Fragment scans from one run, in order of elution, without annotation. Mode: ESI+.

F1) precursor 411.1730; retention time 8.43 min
m/z 352.3073 (50)
m/z 311.1449 (100)
m/z 300.2016 (63)
m/z 296.1622 (32)
m/z 225.1717 (31)
m/z 211.0829 (33)
m/z 201.0293 (70)
m/z 152.1173 (35)
m/z 152.1080 (38)
m/z 69.0723 (38)

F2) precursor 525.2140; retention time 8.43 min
m/z 392.1781 (12)
m/z 266.1504 (12)
m/z 247.1029 (17)
m/z 229.1114 (12)
m/z 229.1000 (22)
m/z 224.1110 (30)
m/z 219.1187 (19)
m/z 146.0614 (100)
m/z 136.0766 (13)
m/z 116.0707 (28)

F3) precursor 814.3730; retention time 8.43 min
m/z 814.3796 (100)
m/z 773.1387 (1)
m/z 770.3524 (1)
m/z 725.3656 (1)
m/z 717.3189 (2)
m/z 475.8393 (3)
m/z 357.1544 (1)
m/z 345.0826 (1)
m/z 221.0878 (1)
m/z 176.0333 (1)

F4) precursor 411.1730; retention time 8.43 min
m/z 371.2216 (67)
m/z 371.1883 (67)
m/z 371.1114 (89)
m/z 353.1433 (63)
m/z 336.2099 (100)
m/z 330.1885 (62)
m/z 253.1320 (57)
m/z 212.1043 (89)
m/z 188.9990 (68)
m/z 77.0397 (83)

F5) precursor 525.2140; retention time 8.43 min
m/z 339.1176 (15)
m/z 229.0958 (55)
m/z 229.0849 (16)
m/z 183.1745 (25)
m/z 147.0644 (16)
m/z 146.0613 (100)
m/z 146.0543 (25)
m/z 136.0750 (20)
m/z 118.0669 (16)
m/z 116.0685 (16)

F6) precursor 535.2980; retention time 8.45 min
m/z 495.3208 (62)
m/z 495.2589 (100)
m/z 450.2284 (51)
m/z 400.2684 (79)
m/z 341.0878 (56)
m/z 338.0861 (76)
m/z 263.1604 (51)
m/z 210.0929 (61)
m/z 190.0596 (53)
m/z 156.0884 (72)

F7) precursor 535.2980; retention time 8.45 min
m/z 495.3195 (100)
m/z 493.2680 (54)
m/z 488.2453 (70)
m/z 473.2981 (95)
m/z 465.2557 (55)
m/z 348.1555 (69)
m/z 328.1158 (52)
m/z 279.1739 (66)
m/z 279.1284 (87)
m/z 207.0681 (80)

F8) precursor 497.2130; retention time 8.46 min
m/z 397.1784 (5)
m/z 311.1449 (7)
m/z 309.1294 (7)
m/z 211.1001 (5)
m/z 211.0896 (7)
m/z 210.0875 (100)
m/z 123.0413 (8)
m/z 110.0353 (26)

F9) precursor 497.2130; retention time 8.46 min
m/z 397.1865 (4)
m/z 311.1473 (9)
m/z 309.1353 (6)
m/z 223.0966 (4)
m/z 211.1007 (3)
m/z 211.0890 (3)
m/z 210.0863 (100)
m/z 123.0482 (4)
m/z 123.0409 (6)
m/z 110.0344 (25)

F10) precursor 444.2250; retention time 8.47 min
m/z 426.3369 (24)
m/z 391.3152 (22)
m/z 277.1438 (100)
m/z 263.1274 (59)
m/z 241.1279 (59)
m/z 235.1371 (34)
m/z 221.1654 (25)
m/z 203.1103 (37)
m/z 193.9248 (33)
m/z 113.9687 (39)

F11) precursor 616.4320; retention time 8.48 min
m/z 598.3959 (8)
m/z 412.2430 (7)
m/z 350.2648 (6)
m/z 327.0997 (17)
m/z 233.1835 (26)
m/z 177.1001 (8)
m/z 175.1393 (28)
m/z 175.1303 (32)
m/z 157.1197 (9)
m/z 117.0927 (100)

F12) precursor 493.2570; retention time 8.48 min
m/z 352.1828 (50)
m/z 301.1953 (26)
m/z 295.1470 (34)
m/z 267.1613 (34)
m/z 267.1486 (36)
m/z 247.1475 (89)
m/z 219.1508 (48)
m/z 199.1441 (50)
m/z 169.1038 (19)
m/z 120.0824 (100)

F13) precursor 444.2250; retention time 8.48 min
m/z 426.3376 (35)
m/z 281.1767 (39)
m/z 277.1433 (68)
m/z 263.1251 (37)
m/z 241.1275 (38)
m/z 235.1298 (18)
m/z 203.1070 (100)
m/z 193.9194 (35)
m/z 113.9696 (29)
m/z 113.9628 (20)

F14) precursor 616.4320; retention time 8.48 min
m/z 616.4301 (29)
m/z 601.4017 (14)
m/z 599.4417 (14)
m/z 454.3320 (14)
m/z 329.1096 (17)
m/z 329.0944 (15)
m/z 233.1833 (41)
m/z 233.1733 (22)
m/z 175.1342 (65)
m/z 117.0899 (100)

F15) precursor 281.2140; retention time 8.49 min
m/z 281.2145 (100)
m/z 264.1828 (31)
m/z 235.1670 (34)
m/z 175.1232 (38)
m/z 147.1146 (31)
m/z 142.0827 (31)
m/z 135.1148 (34)
m/z 119.0811 (29)
m/z 95.0846 (54)
m/z 91.0585 (41)

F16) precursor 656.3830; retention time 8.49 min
m/z 342.2109 (29)
m/z 313.1812 (46)
m/z 297.1778 (29)
m/z 269.1530 (49)
m/z 177.1113 (41)
m/z 149.0962 (33)
m/z 133.0862 (100)
m/z 121.0655 (60)
m/z 89.0647 (54)
m/z 89.0580 (27)

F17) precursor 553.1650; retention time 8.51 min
m/z 512.7582 (45)
m/z 512.2327 (37)
m/z 508.2342 (37)
m/z 411.1734 (42)
m/z 393.2273 (37)
m/z 333.2633 (46)
m/z 199.1062 (51)
m/z 165.0144 (100)
m/z 121.1008 (50)
m/z 121.0680 (42)

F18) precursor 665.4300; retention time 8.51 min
m/z 626.3474 (48)
m/z 565.3423 (51)
m/z 554.2971 (48)
m/z 526.4131 (100)
m/z 501.8570 (59)
m/z 498.3115 (97)
m/z 428.9028 (52)
m/z 304.1992 (46)
m/z 241.1128 (76)
m/z 125.1038 (48)

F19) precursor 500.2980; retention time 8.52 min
m/z 500.3015 (16)
m/z 377.1580 (15)
m/z 337.1135 (8)
m/z 321.1350 (9)
m/z 210.1366 (10)
m/z 159.0850 (8)
m/z 151.9150 (9)
m/z 101.1225 (16)
m/z 100.1199 (15)
m/z 100.1120 (100)

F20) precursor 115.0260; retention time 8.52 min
m/z 113.0346 (9)
m/z 89.0404 (100)
m/z 87.0234 (20)
m/z 75.0108 (9)
m/z 73.0064 (10)
m/z 65.0371 (8)
m/z 63.0270 (27)
m/z 63.0173 (15)

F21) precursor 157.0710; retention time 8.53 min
m/z 142.0838 (21)
m/z 142.0744 (63)
m/z 141.0713 (100)
m/z 129.0699 (7)
m/z 128.0657 (6)
m/z 128.0599 (20)
m/z 127.0561 (9)
m/z 116.0626 (4)
m/z 115.0629 (5)
m/z 115.0524 (31)

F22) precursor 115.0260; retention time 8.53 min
m/z 100.0772 (49)
m/z 89.0408 (100)
m/z 89.0370 (38)
m/z 66.0431 (13)
m/z 65.0395 (15)
m/z 63.0240 (31)
m/z 63.0207 (15)
m/z 62.0151 (27)

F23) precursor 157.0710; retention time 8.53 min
m/z 142.0811 (25)
m/z 142.0726 (35)
m/z 141.0702 (100)
m/z 128.0666 (17)
m/z 128.0603 (16)
m/z 127.0562 (8)
m/z 115.0509 (14)
m/z 105.0728 (9)
m/z 103.0568 (15)
m/z 77.0414 (8)

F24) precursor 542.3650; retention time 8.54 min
m/z 502.2347 (15)
m/z 329.2652 (35)
m/z 327.2071 (19)
m/z 217.1360 (15)
m/z 191.1364 (14)
m/z 183.0686 (13)
m/z 133.1098 (18)
m/z 102.0644 (16)
m/z 101.0651 (48)
m/z 101.0591 (100)

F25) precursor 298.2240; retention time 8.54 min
m/z 282.0554 (35)
m/z 281.0645 (47)
m/z 281.0493 (100)
m/z 268.2130 (31)
m/z 257.2086 (36)
m/z 240.2354 (68)
m/z 227.1700 (29)
m/z 222.1336 (31)
m/z 129.0786 (26)
m/z 123.1266 (60)

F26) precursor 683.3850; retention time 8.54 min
m/z 666.3165 (66)
m/z 637.3820 (56)
m/z 623.3976 (100)
m/z 615.3515 (72)
m/z 269.1563 (94)
m/z 263.1930 (58)
m/z 177.1082 (66)
m/z 175.0984 (77)
m/z 133.0941 (98)
m/z 133.0844 (80)

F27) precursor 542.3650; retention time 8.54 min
m/z 522.6755 (36)
m/z 506.6596 (24)
m/z 501.3065 (14)
m/z 431.7737 (56)
m/z 283.1664 (12)
m/z 217.1510 (24)
m/z 138.1321 (12)
m/z 101.0681 (33)
m/z 101.0603 (100)
m/z 89.0648 (15)

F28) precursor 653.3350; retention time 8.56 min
m/z 653.3445 (100)
m/z 646.1218 (3)
m/z 607.3598 (5)
m/z 572.9642 (4)
m/z 507.2195 (4)
m/z 465.3212 (6)
m/z 423.2246 (3)
m/z 381.1605 (3)
m/z 253.1649 (3)
m/z 100.1179 (4)

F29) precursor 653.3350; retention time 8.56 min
m/z 653.3430 (100)
m/z 580.3277 (3)
m/z 517.3378 (3)
m/z 465.5318 (8)
m/z 465.2625 (5)
m/z 465.2341 (10)
m/z 460.1983 (5)
m/z 398.3032 (8)
m/z 344.1593 (3)
m/z 97.1038 (3)

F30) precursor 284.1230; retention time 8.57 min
m/z 266.1894 (70)
m/z 241.1819 (67)
m/z 238.1509 (65)
m/z 213.1517 (100)
m/z 198.1340 (78)
m/z 195.1174 (72)
m/z 174.1404 (65)
m/z 171.0881 (80)
m/z 105.0786 (67)
m/z 105.0368 (89)

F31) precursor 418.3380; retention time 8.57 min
m/z 318.7710 (9)
m/z 277.1401 (7)
m/z 263.1248 (4)
m/z 235.1287 (5)
m/z 231.1062 (3)
m/z 220.1792 (5)
m/z 220.0851 (3)
m/z 219.1742 (100)
m/z 203.1166 (3)
m/z 203.1024 (10)

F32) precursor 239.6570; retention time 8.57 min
m/z 200.2012 (100)
m/z 116.1077 (8)
m/z 102.0918 (22)
m/z 88.0759 (25)
m/z 74.0608 (3)

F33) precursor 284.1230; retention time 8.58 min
m/z 266.2913 (93)
m/z 266.2097 (98)
m/z 266.1908 (96)
m/z 255.1987 (98)
m/z 222.1280 (87)
m/z 213.1533 (93)
m/z 199.1471 (100)
m/z 159.1262 (100)
m/z 117.0657 (98)
m/z 106.0403 (85)

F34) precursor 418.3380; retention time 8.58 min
m/z 278.1499 (4)
m/z 277.1444 (20)
m/z 263.1305 (16)
m/z 249.1495 (6)
m/z 235.1284 (4)
m/z 220.1740 (5)
m/z 219.1866 (16)
m/z 219.1739 (100)
m/z 203.1080 (18)
m/z 175.1139 (6)

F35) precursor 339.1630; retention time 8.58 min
m/z 280.2624 (11)
m/z 258.1490 (11)
m/z 238.1441 (11)
m/z 219.1737 (100)
m/z 206.0781 (11)
m/z 203.1092 (20)
m/z 200.1973 (13)
m/z 177.0934 (7)
m/z 176.0573 (7)
m/z 159.1196 (7)

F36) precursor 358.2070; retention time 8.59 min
m/z 282.2811 (13)
m/z 282.2063 (14)
m/z 269.2470 (20)
m/z 238.1578 (15)
m/z 219.1853 (33)
m/z 219.1726 (100)
m/z 219.1629 (29)
m/z 174.1318 (16)
m/z 131.0839 (18)
m/z 100.0813 (16)

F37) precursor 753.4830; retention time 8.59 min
m/z 744.4385 (79)
m/z 735.3177 (76)
m/z 718.3011 (54)
m/z 708.1974 (65)
m/z 673.2317 (100)
m/z 671.2838 (94)
m/z 668.0471 (63)
m/z 631.8222 (81)
m/z 621.9122 (59)
m/z 586.4290 (75)

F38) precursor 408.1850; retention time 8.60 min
m/z 391.2302 (67)
m/z 347.3054 (96)
m/z 308.3121 (71)
m/z 208.7959 (73)
m/z 200.0885 (100)
m/z 157.1062 (75)
m/z 135.0835 (100)
m/z 107.0789 (73)
m/z 93.0710 (98)
m/z 83.0791 (84)

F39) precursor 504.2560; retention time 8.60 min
m/z 367.2124 (24)
m/z 364.1867 (18)
m/z 363.1945 (24)
m/z 363.1787 (100)
m/z 335.1971 (19)
m/z 335.1831 (47)
m/z 331.1512 (40)
m/z 304.1690 (18)
m/z 303.1729 (36)
m/z 303.1573 (65)

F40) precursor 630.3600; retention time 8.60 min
m/z 612.3142 (99)
m/z 612.2888 (78)
m/z 580.1226 (57)
m/z 549.2309 (78)
m/z 506.9577 (100)
m/z 431.1991 (50)
m/z 403.3829 (46)
m/z 345.1761 (46)
m/z 157.1288 (88)
m/z 101.0638 (65)

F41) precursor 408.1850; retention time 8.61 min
m/z 327.1618 (48)
m/z 301.1864 (32)
m/z 278.2176 (35)
m/z 274.1732 (52)
m/z 176.1054 (53)
m/z 171.0819 (34)
m/z 149.1061 (35)
m/z 147.1220 (31)
m/z 123.1153 (37)
m/z 109.1060 (100)

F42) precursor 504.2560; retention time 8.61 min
m/z 363.1803 (100)
m/z 345.1680 (10)
m/z 335.1894 (29)
m/z 335.1736 (16)
m/z 332.1571 (9)
m/z 331.1548 (24)
m/z 304.1625 (11)
m/z 303.1613 (57)
m/z 275.1661 (17)
m/z 257.1555 (9)

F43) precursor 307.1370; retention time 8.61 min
m/z 289.2216 (43)
m/z 282.1390 (58)
m/z 221.1315 (47)
m/z 221.0589 (45)
m/z 205.0975 (39)
m/z 192.1375 (100)
m/z 170.1043 (48)
m/z 153.0739 (37)
m/z 132.0070 (61)
m/z 105.0322 (37)

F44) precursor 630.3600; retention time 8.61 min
m/z 616.8821 (42)
m/z 608.3395 (42)
m/z 590.8940 (57)
m/z 546.2969 (57)
m/z 496.6559 (46)
m/z 363.1803 (42)
m/z 343.1403 (59)
m/z 320.2162 (48)
m/z 286.0415 (46)
m/z 101.0585 (100)

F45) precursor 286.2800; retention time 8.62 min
m/z 269.3034 (46)
m/z 268.3036 (100)
m/z 268.2895 (48)
m/z 256.2088 (18)
m/z 255.2089 (20)
m/z 243.1859 (16)
m/z 242.1063 (20)
m/z 85.1023 (17)
m/z 71.0873 (28)
m/z 57.0725 (25)

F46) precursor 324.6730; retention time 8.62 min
m/z 282.2944 (24)
m/z 282.2802 (75)
m/z 280.2092 (22)
m/z 269.1473 (100)
m/z 267.0244 (32)
m/z 213.1285 (73)
m/z 196.1118 (24)
m/z 195.1132 (68)
m/z 117.0758 (30)
m/z 97.0395 (23)

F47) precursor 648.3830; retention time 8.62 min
m/z 606.3733 (11)
m/z 606.3489 (7)
m/z 605.3564 (62)
m/z 525.3949 (10)
m/z 508.3848 (29)
m/z 507.3804 (100)
m/z 428.3476 (5)
m/z 428.3305 (5)
m/z 269.1530 (4)

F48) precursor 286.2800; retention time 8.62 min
m/z 269.3007 (38)
m/z 268.3104 (100)
m/z 268.2954 (78)
m/z 228.1023 (28)
m/z 212.1138 (48)
m/z 143.0839 (70)
m/z 105.0680 (44)
m/z 91.0587 (40)
m/z 71.0858 (89)
m/z 63.0746 (77)

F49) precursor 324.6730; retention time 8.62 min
m/z 282.2824 (44)
m/z 269.1707 (40)
m/z 269.1533 (100)
m/z 246.0718 (33)
m/z 213.1283 (53)
m/z 195.1143 (74)
m/z 195.1026 (52)
m/z 180.0463 (44)
m/z 139.0884 (51)
m/z 134.0960 (43)

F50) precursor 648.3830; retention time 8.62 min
m/z 606.3812 (4)
m/z 606.3479 (4)
m/z 605.3584 (34)
m/z 526.4008 (6)
m/z 525.3901 (10)
m/z 508.3854 (37)
m/z 507.3806 (100)
m/z 428.3474 (8)
m/z 428.3318 (8)
m/z 339.1969 (3)

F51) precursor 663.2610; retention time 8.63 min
m/z 598.6667 (5)
m/z 530.3254 (9)
m/z 457.2340 (5)
m/z 361.1836 (14)
m/z 344.1355 (25)
m/z 343.1468 (38)
m/z 343.1311 (100)
m/z 343.0922 (6)
m/z 342.1234 (7)
m/z 133.0913 (6)

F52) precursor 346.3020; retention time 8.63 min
m/z 328.3269 (6)
m/z 299.3151 (14)
m/z 298.3132 (100)
m/z 222.9785 (8)
m/z 118.0893 (4)
m/z 88.0757 (5)
m/z 81.0689 (3)

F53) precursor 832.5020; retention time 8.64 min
m/z 832.4964 (100)
m/z 816.4871 (20)
m/z 815.4898 (43)
m/z 353.2199 (12)
m/z 270.1710 (19)
m/z 221.1352 (15)
m/z 178.1187 (16)
m/z 177.1122 (23)
m/z 133.0836 (15)
m/z 105.0711 (11)

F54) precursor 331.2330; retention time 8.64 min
m/z 291.1774 (100)
m/z 215.1322 (47)
m/z 195.1964 (30)
m/z 180.1735 (24)
m/z 152.1396 (25)
m/z 149.1317 (18)
m/z 149.0922 (18)
m/z 135.0830 (20)
m/z 121.1016 (18)
m/z 93.0722 (20)

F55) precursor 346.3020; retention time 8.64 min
m/z 299.3210 (7)
m/z 299.3087 (12)
m/z 298.3121 (100)
m/z 222.9753 (7)
m/z 210.2426 (4)
m/z 122.0816 (5)
m/z 118.0898 (4)
m/z 118.0835 (5)
m/z 88.0773 (8)

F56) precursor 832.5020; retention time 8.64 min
m/z 832.4955 (100)
m/z 816.4963 (31)
m/z 815.4825 (35)
m/z 512.2649 (19)
m/z 401.2325 (37)
m/z 309.1964 (18)
m/z 177.1120 (19)
m/z 133.0849 (63)
m/z 121.0693 (17)
m/z 89.0645 (30)

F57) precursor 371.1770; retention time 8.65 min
m/z 251.1629 (61)
m/z 223.1695 (24)
m/z 219.1386 (99)
m/z 191.1442 (100)
m/z 173.1362 (29)
m/z 163.1490 (69)
m/z 135.1229 (32)
m/z 135.0839 (18)
m/z 135.0764 (21)
m/z 133.1011 (24)

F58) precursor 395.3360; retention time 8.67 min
m/z 378.3584 (21)
m/z 377.3537 (85)
m/z 198.2060 (10)
m/z 198.1919 (5)
m/z 197.2020 (100)
m/z 180.1727 (3)

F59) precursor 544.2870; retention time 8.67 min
m/z 504.1921 (8)
m/z 383.2635 (51)
m/z 382.2567 (100)
m/z 368.3392 (11)
m/z 364.2492 (32)
m/z 290.0893 (23)
m/z 290.0761 (16)
m/z 258.1262 (9)
m/z 203.0463 (9)
m/z 128.0330 (17)

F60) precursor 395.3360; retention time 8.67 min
m/z 378.3581 (14)
m/z 377.3528 (76)
m/z 198.2063 (8)
m/z 198.1889 (4)
m/z 197.2017 (100)
m/z 180.1763 (5)

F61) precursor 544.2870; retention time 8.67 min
m/z 383.2568 (23)
m/z 382.2617 (65)
m/z 382.2487 (28)
m/z 365.2534 (11)
m/z 364.2512 (36)
m/z 364.2339 (15)
m/z 355.2293 (8)
m/z 295.2314 (11)
m/z 290.0891 (100)
m/z 244.0823 (16)

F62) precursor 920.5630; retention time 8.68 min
m/z 920.5524 (100)
m/z 904.5309 (10)
m/z 903.5555 (8)
m/z 903.5248 (16)
m/z 717.0001 (8)
m/z 299.1873 (5)
m/z 221.1385 (11)
m/z 177.1145 (5)
m/z 133.0923 (8)
m/z 133.0861 (9)

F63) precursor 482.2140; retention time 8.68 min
m/z 444.9269 (76)
m/z 442.2201 (84)
m/z 441.1955 (92)
m/z 425.2733 (74)
m/z 423.2081 (63)
m/z 337.2484 (56)
m/z 296.1217 (76)
m/z 147.1256 (98)
m/z 133.0856 (74)
m/z 102.0691 (100)

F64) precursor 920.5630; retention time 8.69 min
m/z 920.5580 (100)
m/z 904.5634 (8)
m/z 904.5239 (8)
m/z 903.5577 (9)
m/z 903.5318 (11)
m/z 787.7046 (6)
m/z 741.3718 (7)
m/z 640.2255 (5)
m/z 309.2057 (6)
m/z 133.0884 (6)

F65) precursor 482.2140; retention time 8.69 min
m/z 482.2088 (40)
m/z 465.1293 (58)
m/z 423.2029 (39)
m/z 400.1156 (59)
m/z 293.2596 (28)
m/z 254.1843 (42)
m/z 223.0702 (41)
m/z 177.1226 (100)
m/z 147.1154 (27)
m/z 105.0688 (29)

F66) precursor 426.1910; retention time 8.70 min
m/z 344.1418 (53)
m/z 248.2107 (30)
m/z 212.0960 (29)
m/z 211.1000 (27)
m/z 211.0913 (88)
m/z 211.0819 (24)
m/z 210.0891 (60)
m/z 138.0659 (49)
m/z 123.0451 (22)
m/z 110.0350 (100)

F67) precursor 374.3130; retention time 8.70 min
m/z 299.1953 (9)
m/z 241.2737 (19)
m/z 240.2791 (40)
m/z 240.2684 (100)
m/z 156.1882 (8)
m/z 147.1213 (11)
m/z 133.0646 (82)
m/z 117.0720 (10)
m/z 105.0732 (73)
m/z 89.0425 (8)

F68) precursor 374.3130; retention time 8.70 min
m/z 334.1771 (8)
m/z 241.2745 (18)
m/z 240.2853 (21)
m/z 240.2686 (100)
m/z 219.1379 (6)
m/z 134.0764 (7)
m/z 133.0689 (39)
m/z 133.0615 (30)
m/z 106.0707 (8)
m/z 105.0707 (41)

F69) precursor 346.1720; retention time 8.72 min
m/z 287.2353 (6)
m/z 287.1674 (6)
m/z 265.1328 (14)
m/z 264.1239 (100)
m/z 263.2590 (5)
m/z 246.1168 (27)
m/z 200.0289 (5)
m/z 165.0250 (7)
m/z 165.0150 (11)
m/z 126.0921 (69)

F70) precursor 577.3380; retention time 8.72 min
m/z 548.2665 (41)
m/z 526.8020 (100)
m/z 478.2812 (55)
m/z 460.3631 (74)
m/z 449.2787 (50)
m/z 441.2863 (51)
m/z 438.1282 (58)
m/z 387.2624 (71)
m/z 372.6859 (71)
m/z 347.2012 (50)

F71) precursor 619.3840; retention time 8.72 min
m/z 611.3322 (76)
m/z 597.8006 (58)
m/z 585.1272 (59)
m/z 563.2050 (69)
m/z 500.1707 (76)
m/z 497.2180 (100)
m/z 342.2121 (63)
m/z 295.1517 (61)
m/z 270.7123 (66)
m/z 149.0221 (59)

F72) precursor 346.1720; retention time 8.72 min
m/z 265.1269 (20)
m/z 264.1280 (100)
m/z 264.1182 (25)
m/z 246.1170 (15)
m/z 235.1822 (8)
m/z 166.0267 (10)
m/z 165.0153 (17)
m/z 157.1013 (6)
m/z 126.0944 (21)
m/z 126.0883 (24)

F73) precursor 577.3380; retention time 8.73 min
m/z 577.3347 (100)
m/z 563.3654 (10)
m/z 520.2380 (16)
m/z 478.3030 (21)
m/z 434.2263 (8)
m/z 376.1726 (9)
m/z 287.1220 (10)
m/z 268.1185 (8)
m/z 263.1266 (11)
m/z 237.1646 (11)

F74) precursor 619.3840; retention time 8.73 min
m/z 613.9901 (85)
m/z 591.3448 (63)
m/z 572.3312 (68)
m/z 473.2709 (100)
m/z 344.7091 (59)
m/z 328.1784 (91)
m/z 327.1674 (78)
m/z 251.0846 (88)
m/z 227.1271 (54)
m/z 155.1195 (56)

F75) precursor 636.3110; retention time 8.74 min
m/z 631.3901 (32)
m/z 614.8214 (32)
m/z 598.8093 (33)
m/z 522.7686 (100)
m/z 517.2660 (57)
m/z 490.0372 (39)
m/z 319.1235 (29)
m/z 218.1635 (32)
m/z 161.0251 (29)
m/z 89.0629 (42)

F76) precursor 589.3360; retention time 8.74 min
m/z 573.3799 (40)
m/z 572.4488 (40)
m/z 571.3115 (50)
m/z 531.2791 (38)
m/z 478.2642 (42)
m/z 476.2808 (100)
m/z 473.3460 (35)
m/z 299.0635 (33)
m/z 292.1574 (36)
m/z 262.1864 (34)

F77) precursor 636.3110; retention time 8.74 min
m/z 617.3401 (27)
m/z 577.1653 (33)
m/z 435.2149 (52)
m/z 413.9852 (100)
m/z 376.0000 (30)
m/z 231.0953 (30)
m/z 214.0817 (26)
m/z 146.0690 (35)
m/z 130.0388 (28)
m/z 125.1004 (28)

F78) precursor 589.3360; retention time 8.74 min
m/z 545.3484 (26)
m/z 507.3970 (42)
m/z 483.3815 (39)
m/z 476.2751 (100)
m/z 461.2132 (28)
m/z 431.2183 (25)
m/z 291.1270 (25)
m/z 171.0455 (27)
m/z 100.1170 (29)
m/z 89.0598 (40)

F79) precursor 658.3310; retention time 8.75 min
m/z 640.0942 (98)
m/z 637.3425 (76)
m/z 545.7804 (92)
m/z 507.3916 (64)
m/z 498.3208 (64)
m/z 486.2676 (61)
m/z 395.3666 (58)
m/z 351.1957 (74)
m/z 343.1345 (64)
m/z 133.0977 (100)

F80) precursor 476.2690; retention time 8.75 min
m/z 435.2370 (41)
m/z 394.1239 (26)
m/z 394.1045 (28)
m/z 377.1483 (38)
m/z 355.0829 (27)
m/z 353.0825 (100)
m/z 313.0541 (25)
m/z 300.1126 (46)
m/z 231.1934 (31)
m/z 221.1222 (27)

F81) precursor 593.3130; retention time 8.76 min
m/z 570.7771 (48)
m/z 564.2849 (52)
m/z 529.2910 (51)
m/z 453.2300 (99)
m/z 401.9556 (35)
m/z 247.2350 (38)
m/z 173.1090 (45)
m/z 142.1292 (54)
m/z 131.0687 (100)
m/z 120.0893 (66)

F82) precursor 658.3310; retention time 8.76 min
m/z 658.3400 (100)
m/z 599.2568 (8)
m/z 543.9434 (7)
m/z 518.1389 (5)
m/z 497.0745 (5)
m/z 397.1795 (8)
m/z 387.2109 (6)
m/z 344.1550 (5)
m/z 344.1409 (10)
m/z 343.1380 (12)

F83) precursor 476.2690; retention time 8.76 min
m/z 476.2676 (43)
m/z 448.2344 (23)
m/z 420.1880 (26)
m/z 395.1334 (21)
m/z 395.1115 (31)
m/z 394.1103 (100)
m/z 379.1460 (22)
m/z 354.1099 (21)
m/z 354.0822 (20)
m/z 353.0897 (83)

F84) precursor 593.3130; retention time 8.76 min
m/z 593.3175 (100)
m/z 570.7828 (22)
m/z 570.2841 (29)
m/z 548.2785 (11)
m/z 519.3342 (23)
m/z 433.1453 (22)
m/z 432.3496 (12)
m/z 392.1757 (10)
m/z 365.2780 (11)
m/z 135.0806 (10)

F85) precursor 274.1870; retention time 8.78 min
m/z 233.1032 (50)
m/z 198.0469 (61)
m/z 192.1122 (44)
m/z 190.1287 (62)
m/z 149.1051 (44)
m/z 107.0863 (44)
m/z 105.0687 (100)
m/z 105.0361 (76)
m/z 100.0761 (65)
m/z 84.0486 (56)

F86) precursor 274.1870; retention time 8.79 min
m/z 259.1573 (64)
m/z 215.0969 (52)
m/z 192.1392 (100)
m/z 175.1214 (71)
m/z 160.1137 (100)
m/z 128.0608 (64)
m/z 119.0832 (71)
m/z 117.0710 (72)
m/z 100.0792 (59)
m/z 91.0576 (52)

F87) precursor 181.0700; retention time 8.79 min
m/z 179.0834 (4)
m/z 167.0904 (3)
m/z 167.0807 (4)
m/z 166.0776 (38)
m/z 165.0703 (100)
m/z 153.0694 (6)
m/z 152.0613 (7)
m/z 141.0701 (12)
m/z 98.9629 (12)

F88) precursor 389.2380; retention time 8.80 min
m/z 389.2339 (100)
m/z 372.3617 (73)
m/z 371.2635 (100)
m/z 354.2115 (73)
m/z 287.8678 (49)
m/z 220.9829 (53)
m/z 177.0957 (88)
m/z 139.0810 (64)
m/z 135.0798 (49)
m/z 110.0666 (57)

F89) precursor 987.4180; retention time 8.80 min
m/z 987.4091 (100)
m/z 953.5324 (3)
m/z 901.4128 (2)
m/z 842.1895 (1)
m/z 826.3628 (1)
m/z 684.3691 (2)
m/z 590.3044 (1)
m/z 539.2076 (1)
m/z 303.1195 (1)
m/z 163.0892 (2)

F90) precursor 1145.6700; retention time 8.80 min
m/z 1127.8778 (51)
m/z 1099.5233 (53)
m/z 1014.4130 (80)
m/z 996.2928 (56)
m/z 904.5164 (80)
m/z 714.2722 (80)
m/z 697.0493 (53)
m/z 624.7793 (58)
m/z 616.3927 (97)
m/z 591.3245 (100)

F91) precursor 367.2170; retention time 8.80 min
m/z 327.1943 (100)
m/z 327.1554 (96)
m/z 322.3481 (45)
m/z 321.1256 (29)
m/z 309.1772 (30)
m/z 265.1524 (36)
m/z 193.0827 (46)
m/z 165.0981 (59)
m/z 107.0828 (29)
m/z 92.0566 (35)

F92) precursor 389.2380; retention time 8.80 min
m/z 372.2741 (29)
m/z 371.2609 (100)
m/z 371.2411 (32)
m/z 354.2170 (44)
m/z 348.2117 (84)
m/z 345.2048 (43)
m/z 284.0804 (35)
m/z 203.0433 (36)
m/z 179.1461 (29)
m/z 135.1089 (30)

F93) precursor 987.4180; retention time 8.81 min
m/z 987.4077 (100)
m/z 955.7786 (2)
m/z 920.2435 (3)
m/z 880.9810 (1)
m/z 847.4200 (3)
m/z 839.7796 (1)
m/z 798.3325 (2)
m/z 702.6149 (4)
m/z 512.3522 (1)
m/z 276.1873 (1)

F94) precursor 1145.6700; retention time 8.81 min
m/z 1145.6742 (100)
m/z 1143.7384 (15)
m/z 1128.5955 (20)
m/z 1128.3550 (16)
m/z 1075.4927 (46)
m/z 1040.5779 (27)
m/z 974.3342 (20)
m/z 960.1731 (18)
m/z 567.0355 (19)
m/z 402.2633 (21)

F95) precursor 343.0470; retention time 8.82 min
m/z 325.2355 (62)
m/z 325.1158 (27)
m/z 303.1839 (100)
m/z 301.1528 (28)
m/z 283.2634 (34)
m/z 273.2438 (26)
m/z 259.1978 (27)
m/z 217.1274 (26)
m/z 204.1222 (31)
m/z 107.0731 (28)

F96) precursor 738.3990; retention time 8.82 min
m/z 729.9348 (38)
m/z 728.6182 (36)
m/z 720.4360 (40)
m/z 686.3392 (51)
m/z 657.2812 (36)
m/z 619.9721 (38)
m/z 608.0049 (45)
m/z 593.2090 (100)
m/z 492.2888 (45)
m/z 272.0665 (35)

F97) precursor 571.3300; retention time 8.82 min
m/z 554.3959 (73)
m/z 524.2657 (89)
m/z 515.2520 (100)
m/z 513.2656 (82)
m/z 428.3212 (71)
m/z 289.1873 (73)
m/z 273.1078 (89)
m/z 197.0967 (89)
m/z 183.1403 (78)
m/z 170.1363 (76)

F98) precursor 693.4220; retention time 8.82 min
m/z 677.3586 (60)
m/z 636.4243 (67)
m/z 611.3746 (69)
m/z 570.9083 (60)
m/z 563.3163 (61)
m/z 488.8049 (57)
m/z 465.1922 (96)
m/z 413.1349 (100)
m/z 367.6726 (57)
m/z 352.1119 (70)

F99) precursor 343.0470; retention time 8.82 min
m/z 303.1963 (18)
m/z 303.1750 (100)
m/z 268.1124 (15)
m/z 262.2260 (26)
m/z 207.0515 (20)
m/z 185.1299 (15)
m/z 185.0657 (18)
m/z 169.0859 (16)
m/z 106.0760 (16)
m/z 88.0763 (26)

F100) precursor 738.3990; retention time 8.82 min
m/z 702.3518 (63)
m/z 679.3311 (51)
m/z 590.3828 (62)
m/z 573.3482 (86)
m/z 497.7628 (63)
m/z 465.0636 (51)
m/z 436.6785 (51)
m/z 407.3208 (100)
m/z 273.1922 (51)
m/z 222.1893 (48)

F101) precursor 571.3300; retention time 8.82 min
m/z 539.8640 (60)
m/z 497.8516 (50)
m/z 478.3154 (45)
m/z 446.1724 (59)
m/z 441.2266 (38)
m/z 437.2824 (100)
m/z 319.7391 (47)
m/z 317.0470 (39)
m/z 286.6876 (45)
m/z 245.2183 (40)

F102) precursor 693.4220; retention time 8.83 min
m/z 690.3263 (67)
m/z 684.3375 (64)
m/z 676.3500 (48)
m/z 579.2827 (100)
m/z 559.3076 (45)
m/z 500.0925 (70)
m/z 369.7316 (69)
m/z 136.0922 (80)
m/z 133.0870 (73)
m/z 112.1123 (59)

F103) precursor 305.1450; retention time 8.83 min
m/z 288.0943 (37)
m/z 277.1881 (46)
m/z 213.1320 (54)
m/z 195.1177 (100)
m/z 185.1275 (38)
m/z 157.1044 (82)
m/z 155.0883 (32)
m/z 152.0119 (54)
m/z 150.1183 (40)
m/z 119.0629 (37)

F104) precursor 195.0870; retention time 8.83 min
m/z 180.1060 (5)
m/z 180.0957 (35)
m/z 180.0857 (10)
m/z 179.0879 (20)
m/z 178.0845 (6)
m/z 167.0842 (10)
m/z 166.0767 (18)
m/z 165.0767 (51)
m/z 165.0691 (100)
m/z 82.9862 (7)

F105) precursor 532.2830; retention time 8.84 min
m/z 488.2774 (23)
m/z 365.1918 (39)
m/z 351.1768 (100)
m/z 324.1830 (28)
m/z 323.1904 (33)
m/z 319.1623 (55)
m/z 317.0989 (22)
m/z 301.9717 (30)
m/z 291.1563 (22)
m/z 201.0743 (26)

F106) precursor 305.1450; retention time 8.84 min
m/z 233.7398 (14)
m/z 213.1252 (51)
m/z 195.1209 (38)
m/z 175.1102 (16)
m/z 168.0819 (22)
m/z 157.1018 (13)
m/z 155.0888 (100)
m/z 143.0868 (27)
m/z 127.0127 (16)
m/z 96.0220 (14)

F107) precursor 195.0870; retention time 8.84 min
m/z 181.0979 (3)
m/z 180.1045 (7)
m/z 180.0925 (17)
m/z 179.0896 (11)
m/z 166.0805 (15)
m/z 166.0693 (3)
m/z 165.0707 (100)
m/z 153.0746 (8)

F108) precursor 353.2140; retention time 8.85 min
m/z 282.2787 (49)
m/z 244.1527 (67)
m/z 242.2021 (33)
m/z 226.1410 (43)
m/z 171.1244 (21)
m/z 170.1215 (100)
m/z 170.1094 (32)
m/z 153.0925 (34)
m/z 152.1077 (55)
m/z 109.1005 (86)

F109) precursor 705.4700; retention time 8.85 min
m/z 663.4508 (22)
m/z 663.4276 (10)
m/z 662.4393 (78)
m/z 648.3525 (5)
m/z 583.4763 (8)
m/z 582.4890 (6)
m/z 582.4709 (15)
m/z 565.4675 (16)
m/z 564.4639 (100)
m/z 552.8143 (4)

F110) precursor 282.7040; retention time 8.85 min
m/z 267.1166 (26)
m/z 266.1169 (100)
m/z 266.1083 (33)
m/z 265.1066 (26)
m/z 251.0899 (34)
m/z 189.0661 (39)
m/z 185.1282 (24)
m/z 185.1209 (27)
m/z 109.1130 (24)
m/z 109.1009 (38)

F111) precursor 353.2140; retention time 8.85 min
m/z 282.2836 (34)
m/z 270.2092 (33)
m/z 252.1949 (24)
m/z 244.1595 (58)
m/z 244.1472 (16)
m/z 226.1422 (52)
m/z 208.1334 (19)
m/z 170.1180 (88)
m/z 152.1071 (33)
m/z 109.1033 (100)

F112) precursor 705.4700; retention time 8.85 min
m/z 663.4429 (24)
m/z 662.4421 (90)
m/z 583.4771 (9)
m/z 582.4767 (20)
m/z 565.4659 (33)
m/z 564.4859 (15)
m/z 564.4586 (100)
m/z 426.3963 (4)
m/z 313.2835 (5)
m/z 252.1977 (9)

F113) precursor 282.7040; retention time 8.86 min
m/z 267.1278 (34)
m/z 266.1906 (15)
m/z 266.1130 (100)
m/z 251.1047 (17)
m/z 251.0933 (47)
m/z 238.1591 (15)
m/z 213.0980 (15)
m/z 171.0994 (15)
m/z 134.1005 (16)
m/z 95.0850 (15)

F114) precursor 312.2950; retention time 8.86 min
m/z 268.2115 (28)
m/z 225.0833 (33)
m/z 185.1403 (26)
m/z 160.0841 (27)
m/z 132.0891 (51)
m/z 102.0899 (35)
m/z 89.0798 (21)
m/z 88.0807 (100)
m/z 88.0730 (58)
m/z 57.0680 (26)

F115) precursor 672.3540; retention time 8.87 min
m/z 632.2597 (100)
m/z 597.4299 (56)
m/z 543.3889 (69)
m/z 535.4387 (56)
m/z 465.0247 (72)
m/z 440.7008 (77)
m/z 349.1748 (58)
m/z 292.2361 (59)
m/z 221.1438 (53)
m/z 204.1962 (69)

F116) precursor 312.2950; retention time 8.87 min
m/z 284.1852 (37)
m/z 272.2083 (35)
m/z 226.1982 (33)
m/z 212.1380 (34)
m/z 131.0840 (80)
m/z 111.1100 (45)
m/z 89.0824 (37)
m/z 88.0835 (35)
m/z 88.0792 (100)
m/z 88.0725 (98)

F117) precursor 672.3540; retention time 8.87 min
m/z 637.3629 (42)
m/z 610.3107 (46)
m/z 605.5397 (100)
m/z 601.9545 (49)
m/z 541.1490 (34)
m/z 512.5103 (73)
m/z 413.9126 (34)
m/z 351.2217 (36)
m/z 134.0926 (61)
m/z 89.0669 (32)

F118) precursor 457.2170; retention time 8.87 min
m/z 457.2162 (24)
m/z 333.1767 (23)
m/z 326.2271 (14)
m/z 319.1606 (37)
m/z 291.1632 (45)
m/z 259.1440 (27)
m/z 231.1405 (100)
m/z 203.1497 (20)
m/z 135.0864 (46)
m/z 119.0843 (19)

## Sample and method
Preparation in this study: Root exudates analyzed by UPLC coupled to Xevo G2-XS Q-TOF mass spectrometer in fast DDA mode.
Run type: pooled QC
Study: CoverCrop RootExudates LCMS/MS DDA
MassIVE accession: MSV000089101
